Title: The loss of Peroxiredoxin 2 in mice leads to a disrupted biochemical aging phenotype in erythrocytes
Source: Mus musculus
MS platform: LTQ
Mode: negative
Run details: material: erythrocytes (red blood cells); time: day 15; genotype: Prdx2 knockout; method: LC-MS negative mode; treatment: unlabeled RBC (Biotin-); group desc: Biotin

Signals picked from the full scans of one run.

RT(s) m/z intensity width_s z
333 248.3 9.5e4 2 1
333 760.6 2.3e4 13 -
333 855.4 1.9e4 4 -
333 427.1 1.8e4 2 -
333 847.1 1.6e4 4 -
333 258.9 1.6e4 3 -
334 345.4 2.6e5 15 1
334 295.3 2.7e4 3 -
334 807.4 2.2e4 4 -
334 620.6 2.1e4 8 -
334 820.3 2.0e4 5 -
334 372.5 1.9e4 12 -
334 647.8 1.9e4 7 -
334 205.2 4.9e5 2 1
334 500.3 1.6e5 2 1
334 808.1 8.2e4 7 1
334 794.2 4.2e4 8 1
334 339.3 3.7e4 2 1
334 314.6 2.5e4 2 -
334 646.7 2.5e4 7 -
334 208.2 1.6e4 5 -
335 834.5 8.7e4 7 -
335 446.4 5.4e4 15 -
335 525.3 1.6e4 3 1
335 857.1 3.6e4 5 -
335 648.7 2.2e4 8 -
335 357.1 2.1e4 2 -
335 406.5 2.1e4 15 -
336 394.4 2.6e4 2 -
336 634.7 1.6e5 2 -
336 524.3 7.2e4 2 -
336 738.4 3.4e4 4 1
336 311.4 3.3e4 7 -
336 722.6 2.5e4 3 -
336 765.3 2.3e4 3 -
336 847.9 2.2e4 4 -
336 574.4 1.8e4 2 -
336 664.7 1.8e4 5 -
336 718.6 1.8e4 4 -
336 483.0 1.8e4 2 -
336 763.2 1.8e4 4 -
336 764.5 1.7e4 2 -
336 878.5 1.7e4 2 -
336 819.5 1.7e4 8 -
336 860.1 1.7e4 4 -
336 377.1 1.6e4 3 -
336 747.6 1.6e4 2 -
336 663.7 1.5e4 3 -
336 652.3 1.5e4 1 -
337 318.6 2.9e7 2 1
337 317.7 7.3e6 2 -
337 637.5 5.5e6 2 1
337 636.6 2.0e6 3 -
337 635.8 1.0e6 2 -
337 364.2 5.4e5 2 1
337 363.4 2.5e5 2 -
337 660.0 4.7e4 1 -
337 416.4 3.3e4 3 -
337 604.5 3.2e4 3 -
337 740.6 3.1e4 2 -
337 380.1 2.7e4 2 -
337 533.2 2.2e4 3 -
337 885.6 1.7e4 3 -
337 752.5 1.6e4 2 -
337 748.5 1.5e4 3 -
337 316.7 8.7e5 3 -
337 315.6 9.0e4 2 -
337 379.0 4.4e4 3 -
337 362.4 4.4e4 3 -
337 184.1 4.1e4 50 -
337 179.1 3.2e4 3 -
337 301.3 2.8e4 3 1
337 378.3 2.7e4 3 -
337 766.5 2.2e4 2 -
337 485.3 2.2e4 3 -
337 182.2 2.2e4 3 -
337 650.6 2.2e4 4 1
337 819.0 2.1e4 3 -
337 827.4 1.9e4 2 -
337 410.3 1.7e4 3 -
337 575.4 1.5e4 2 -
338 500.4 1.7e5 2 1
338 659.0 3.0e4 2 -
338 764.2 2.3e4 3 -
338 837.5 1.9e4 9 -
338 505.6 1.9e4 3 -
338 395.4 1.8e4 4 -
338 859.3 1.7e4 11 -
338 401.4 1.5e4 2 -
338 482.3 1.5e4 3 -
338 602.3 1.6e5 2 1
338 404.4 3.5e4 39 -
338 820.3 2.9e4 2 1
338 431.1 1.8e4 3 -
338 519.4 1.5e4 3 -
339 833.7 6.1e4 26 -
339 603.2 5.9e4 2 -
339 601.7 4.8e4 2 -
339 469.0 3.7e4 4 -
339 476.3 3.0e4 2 1
339 417.3 1.5e4 5 -
339 283.3 5.9e6 2 1
339 567.0 2.6e5 2 1
339 329.0 1.2e5 2 1
339 198.1 5.3e4 74 -
339 628.9 2.3e4 1 -
339 600.5 1.5e4 5 -
339 856.0 1.5e5 12 -
339 566.2 3.7e4 2 -
339 303.4 1.7e4 3 -
339 876.5 1.6e4 2 -
340 842.1 6.4e4 13 1
340 186.2 3.4e4 47 -
340 836.4 3.3e4 10 -
340 407.4 1.6e4 6 -
340 808.1 6.2e4 11 -
340 447.5 2.3e4 39 1
340 795.2 1.6e4 8 -
340 349.4 2.3e4 2 -
340 807.4 1.8e4 7 -
341 309.4 6.0e4 2 1
341 441.4 1.9e4 2 1
341 647.7 1.8e4 31 -
341 820.1 1.6e4 7 -
341 446.5 5.1e4 39 -
341 760.6 2.8e4 39 -
342 496.8 8.2e4 2 1
342 857.1 7.3e4 13 -
342 453.3 5.1e4 2 1
342 514.5 3.5e4 2 1
342 347.4 3.2e4 37 -
342 528.6 2.8e4 3 -
342 495.9 1.9e4 2 -
342 379.3 1.9e4 3 -
342 855.3 3.3e4 8 -
342 469.2 2.9e4 3 1
343 445.4 1.3e5 39 -
343 838.5 2.0e4 12 -
343 229.2 1.8e4 10 -
344 219.2 2.2e5 3 1
344 334.6 3.3e4 2 1
344 478.4 1.6e4 3 -
344 627.4 1.5e4 6 -
344 810.4 2.2e5 9 1
344 648.7 2.6e4 36 1
344 339.4 1.9e4 5 -
344 604.7 1.9e4 4 1
345 528.3 4.5e4 2 1
345 618.0 3.5e4 2 1
345 604.2 2.0e4 2 -
345 876.7 1.9e4 3 1
345 452.3 3.5e4 2 -
345 293.3 3.2e4 2 1
345 134.2 1.7e4 50 -
345 271.3 1.7e4 6 -
346 762.6 1.8e4 5 -
346 593.9 4.3e4 2 1
346 580.0 2.6e4 2 -
347 245.3 3.6e4 2 1
347 875.6 3.4e4 39 -
347 443.3 2.1e4 3 -
347 789.6 2.9e4 26 -
347 346.4 8.7e4 38 -
347 329.3 2.5e4 3 -
348 778.1 4.4e4 12 1
348 478.3 8.2e4 2 1
348 836.1 1.9e4 6 -
349 618.0 5.2e4 2 1
349 710.9 3.5e4 2 1
349 604.0 3.3e4 3 1
349 528.4 2.5e4 2 -
349 777.1 8.0e4 12 -
349 761.6 1.8e4 9 -
349 233.3 1.6e4 3 -
349 861.2 1.5e4 19 -
350 167.1 1.5e4 46 -
350 106.3 4.1e4 4 -
350 776.3 2.7e4 7 -
350 860.6 1.6e4 17 -
351 594.0 6.6e4 3 1
351 580.1 3.8e4 2 1
351 763.1 3.7e4 10 -
351 331.3 1.7e5 33 1
351 350.6 7.1e4 2 1
351 349.7 2.3e4 2 -
351 405.5 1.9e4 37 -
351 873.0 2.1e4 4 -
351 406.5 2.1e4 33 -
352 436.4 2.4e4 2 1
352 873.6 7.2e4 40 -
352 620.7 2.5e4 16 -
352 888.5 1.5e4 9 -
353 646.7 3.0e4 35 -
353 373.2 1.9e4 11 -
354 311.4 1.2e5 2 1
354 874.6 5.1e4 41 -
354 830.9 1.8e4 4 -
354 837.2 1.7e4 14 -
355 885.6 1.0e5 7 1
355 717.6 3.2e4 27 -
